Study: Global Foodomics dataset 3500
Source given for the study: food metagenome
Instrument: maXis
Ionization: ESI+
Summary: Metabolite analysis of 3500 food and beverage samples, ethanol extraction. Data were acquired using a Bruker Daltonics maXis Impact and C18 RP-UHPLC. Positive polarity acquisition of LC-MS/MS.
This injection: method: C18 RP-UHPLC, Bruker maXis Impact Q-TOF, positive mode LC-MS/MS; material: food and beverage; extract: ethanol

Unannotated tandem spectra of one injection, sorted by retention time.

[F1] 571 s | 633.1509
223.0619, 78
224.0642, 31
225.0486, 33
285.0103, 34
287.0065, 56
299.0647, 31
300.0644, 36
301.0584, 48
355.0686, 72
356.0717, 56
357.0670, 115
358.0726, 36
361.0258, 31
633.1492, 1000

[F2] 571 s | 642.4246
89.0607, 10
133.0850, 20
144.0768, 16
639.4029, 8
642.4250, 1000

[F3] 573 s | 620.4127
289.9408, 51
331.9548, 67
351.9608, 52
393.9706, 158
413.9760, 116
415.9708, 98
455.9852, 144
457.9841, 49
475.9931, 175
477.9891, 325
540.0060, 754
541.0080, 86
558.0167, 304
620.4111, 1000

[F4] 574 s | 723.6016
723.6014, 1000

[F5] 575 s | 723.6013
723.4489, 5
723.6018, 1000

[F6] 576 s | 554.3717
133.0831, 12
170.1510, 18
282.2782, 14
551.6352, 39
552.5443, 19
552.6418, 13
554.3714, 1000

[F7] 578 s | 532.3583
532.3592, 1000

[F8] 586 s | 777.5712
86.0951, 34
146.9797, 145
184.0721, 812
185.0768, 66
337.2734, 37
577.5191, 89
599.5010, 141
723.4927, 187
756.5529, 69
757.5671, 46
777.5703, 1000

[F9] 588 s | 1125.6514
163.0572, 7
337.2750, 14
338.2753, 11
600.4854, 6
617.5222, 9
618.5204, 13
619.5167, 7
845.4149, 21
846.4146, 11
882.4883, 8
883.4872, 7
1122.7548, 7
1123.2531, 14
1125.6545, 1000

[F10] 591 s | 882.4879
303.9845, 51
305.9797, 1000
306.9821, 161
307.9788, 58
882.4913, 410

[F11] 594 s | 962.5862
681.3435, 53
682.3486, 19
683.3615, 67
684.3698, 13
799.5324, 17
962.5903, 1000

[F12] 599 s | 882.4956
104.1064, 43
305.9796, 1000
306.9816, 118
307.9817, 55
882.4936, 403

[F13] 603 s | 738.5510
184.0726, 44
304.2663, 6
306.2727, 6
337.2711, 5
601.5168, 5
735.5701, 9
738.5493, 1000

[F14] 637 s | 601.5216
95.0850, 134
121.1014, 82
123.1136, 52
133.0999, 77
135.1169, 104
151.1480, 63
263.2333, 52
322.2754, 80
527.4723, 55
599.5137, 70
601.5237, 1000

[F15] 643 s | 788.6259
184.0723, 1000
185.0740, 49
280.2612, 88
608.5607, 195
609.5674, 75
626.5731, 97
786.6019, 101

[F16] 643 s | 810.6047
146.9804, 158
148.9961, 143
184.0719, 957
185.0764, 55
280.2622, 50
365.1070, 48
603.5396, 62
634.5741, 71
683.5933, 60
749.5077, 83
807.5876, 57
808.5805, 125
810.6055, 1000

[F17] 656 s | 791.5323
184.0720, 149
185.0700, 15
337.2688, 18
511.2864, 62
535.2892, 77
536.2935, 27
615.4922, 41
616.4965, 15
617.5007, 11
661.5981, 12
788.6093, 20
789.5536, 14
791.5281, 1000

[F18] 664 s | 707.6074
704.5547, 41
705.4987, 14
705.5915, 50
707.6072, 1000

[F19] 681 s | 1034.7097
283.2617, 311
284.2686, 63
1034.7091, 1000

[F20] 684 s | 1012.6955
283.2615, 296
284.2653, 54
1010.7219, 43
1012.6990, 1000

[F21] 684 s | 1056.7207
283.2630, 234
284.2661, 67
1056.7214, 1000

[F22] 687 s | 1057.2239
255.2291, 55
283.2628, 165
284.2635, 43
1054.7456, 35
1057.2238, 1000

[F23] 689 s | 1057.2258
283.2596, 237
284.2639, 35
1057.2269, 1000

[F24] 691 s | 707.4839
639.4954, 1000
640.4994, 437
641.4998, 68
705.5664, 634

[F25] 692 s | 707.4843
639.4963, 805
640.5011, 392
641.5088, 94
705.5670, 1000

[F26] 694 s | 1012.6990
283.2616, 230
284.2642, 63
311.2967, 38
639.4968, 40
1012.6957, 1000

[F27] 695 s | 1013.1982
255.2296, 25
283.2609, 143
284.2674, 39
311.2913, 18
1013.1983, 1000

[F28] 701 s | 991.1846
283.2638, 79
284.2736, 45
991.1854, 1000

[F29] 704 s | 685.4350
685.4363, 1000

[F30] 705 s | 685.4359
685.4357, 1000
